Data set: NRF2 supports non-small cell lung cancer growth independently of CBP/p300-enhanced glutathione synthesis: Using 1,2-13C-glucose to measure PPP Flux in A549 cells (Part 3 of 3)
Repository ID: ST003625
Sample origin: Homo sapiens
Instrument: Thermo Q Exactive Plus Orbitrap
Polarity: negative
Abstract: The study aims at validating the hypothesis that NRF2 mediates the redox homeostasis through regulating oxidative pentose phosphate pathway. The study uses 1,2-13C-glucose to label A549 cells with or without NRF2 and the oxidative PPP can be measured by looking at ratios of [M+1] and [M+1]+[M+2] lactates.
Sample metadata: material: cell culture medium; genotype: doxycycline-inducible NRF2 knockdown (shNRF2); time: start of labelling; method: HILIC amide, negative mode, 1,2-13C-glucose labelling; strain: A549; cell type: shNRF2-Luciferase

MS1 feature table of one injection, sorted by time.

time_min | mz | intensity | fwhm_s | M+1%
0.13 | 145.051 | 6.4e5 | 1 | -
0.13 | 157.051 | 4.2e5 | 1 | -
0.13 | 124.050 | 2.9e5 | 1 | -
0.13 | 119.024 | 2.1e5 | 1 | -
0.13 | 127.016 | 1.4e5 | 1 | -
0.13 | 167.035 | 1.2e5 | 1 | -
0.14 | 115.920 | 1.0e6 | 1 | 9
0.14 | 85.998 | 9.2e5 | 1 | -
0.14 | 123.901 | 7.9e5 | 1 | -
0.14 | 135.894 | 7.0e5 | 1 | -
0.14 | 125.899 | 4.0e5 | 1 | -
0.14 | 132.899 | 3.1e5 | 1 | -
0.14 | 137.891 | 2.0e5 | 1 | -
0.14 | 147.945 | 1.5e5 | 2 | -
0.14 | 337.906 | 9.5e5 | 3 | -
0.14 | 159.938 | 9.2e5 | 2 | 9
0.14 | 100.932 | 7.3e5 | 1 | -
0.14 | 114.933 | 6.6e5 | 2 | -
0.14 | 98.023 | 6.2e5 | 3 | 5
0.14 | 94.979 | 4.4e5 | 2 | -
0.14 | 339.904 | 3.5e5 | 3 | -
0.14 | 156.944 | 3.5e5 | 1 | -
0.14 | 169.876 | 3.2e5 | 3 | -
0.14 | 134.046 | 3.0e5 | 6 | -
0.14 | 132.867 | 2.5e5 | 2 | -
0.14 | 86.023 | 2.5e5 | 7 | -
0.14 | 190.883 | 2.2e5 | 2 | -
0.14 | 213.055 | 2.2e5 | 1 | -
0.14 | 96.008 | 2.1e5 | 1 | -
0.14 | 192.883 | 1.7e5 | 2 | -
0.14 | 112.998 | 1.7e5 | 2 | -
0.14 | 144.922 | 1.7e5 | 1 | -
0.14 | 112.039 | 1.7e5 | 4 | -
0.14 | 248.850 | 1.7e5 | 2 | -
0.14 | 124.000 | 1.7e5 | 2 | -
0.14 | 178.843 | 1.6e5 | 4 | -
0.14 | 75.007 | 1.5e5 | 4 | -
0.14 | 87.007 | 1.5e5 | 2 | -
0.14 | 305.082 | 1.4e5 | 1 | -
0.14 | 201.905 | 1.4e5 | 1 | -
0.14 | 180.839 | 1.3e5 | 3 | -
0.14 | 99.019 | 1.3e5 | 3 | -
0.14 | 110.023 | 1.1e5 | 3 | -
0.14 | 196.903 | 1.1e5 | 2 | -
0.14 | 72.992 | 1.1e5 | 1 | -
0.14 | 101.023 | 1.1e5 | 2 | -
0.14 | 139.014 | 1.0e5 | 2 | -
0.14 | 74.023 | 1.0e5 | 2 | -
0.14 | 143.990 | 9.7e4 | 3 | -
0.14 | 111.019 | 9.6e4 | 2 | -
0.14 | 114.018 | 9.2e4 | 4 | -
0.14 | 604.851 | 8.7e4 | 3 | -
0.14 | 143.914 | 8.6e4 | 1 | -
0.14 | 138.018 | 8.4e4 | 2 | -
0.14 | 126.055 | 8.2e4 | 4 | -
0.14 | 111.008 | 8.1e4 | 4 | -
0.14 | 199.849 | 8.0e4 | 3 | -
0.14 | 153.030 | 7.9e4 | 3 | -
0.14 | 128.009 | 7.9e4 | 4 | -
0.14 | 101.932 | 7.5e4 | 2 | -
0.14 | 148.969 | 6.9e4 | 3 | -
0.15 | 119.034 | 9.2e5 | 2 | -
0.15 | 381.881 | 5.9e5 | 3 | -
0.15 | 236.952 | 5.4e5 | 2 | -
0.15 | 383.881 | 4.9e5 | 4 | -
0.15 | 249.099 | 4.4e5 | 2 | -
0.15 | 167.877 | 3.9e5 | 3 | -
0.15 | 195.905 | 3.9e5 | 2 | 9
0.15 | 272.883 | 3.8e5 | 2 | -
0.15 | 284.267 | 3.8e5 | 4 | -
0.15 | 330.032 | 3.3e5 | 3 | -
0.15 | 142.019 | 3.2e5 | 3 | -
0.15 | 118.926 | 2.8e5 | 2 | -
0.15 | 257.939 | 2.7e5 | 3 | -
0.15 | 176.842 | 2.2e5 | 3 | -
0.15 | 390.847 | 2.2e5 | 3 | -
0.15 | 392.846 | 2.2e5 | 3 | -
0.15 | 201.025 | 2.0e5 | 2 | -
0.15 | 560.875 | 1.6e5 | 4 | -
0.15 | 139.998 | 1.6e5 | 1 | -
0.15 | 192.911 | 1.5e5 | 2 | -
0.15 | 154.993 | 1.5e5 | 5 | -
0.15 | 346.871 | 1.4e5 | 3 | -
0.15 | 171.102 | 1.3e5 | 4 | -
0.15 | 348.869 | 1.3e5 | 3 | -
0.15 | 278.000 | 1.3e5 | 5 | -
0.15 | 171.873 | 1.3e5 | 3 | -
0.15 | 471.942 | 1.2e5 | 3 | -
0.15 | 178.839 | 1.2e5 | 3 | -
0.15 | 269.248 | 1.0e5 | 4 | -
0.15 | 169.873 | 1.0e5 | 2 | -
0.15 | 253.074 | 9.7e4 | 5 | -
0.15 | 127.039 | 8.4e4 | 2 | -
0.15 | 239.201 | 8.4e4 | 2 | -
0.15 | 314.930 | 7.2e4 | 2 | -
0.15 | 155.873 | 7.1e4 | 3 | -
0.15 | 259.936 | 7.0e4 | 6 | -
0.15 | 157.005 | 7.0e4 | 4 | -
0.15 | 85.028 | 2.1e5 | 3 | -
0.15 | 281.248 | 1.5e5 | 3 | -
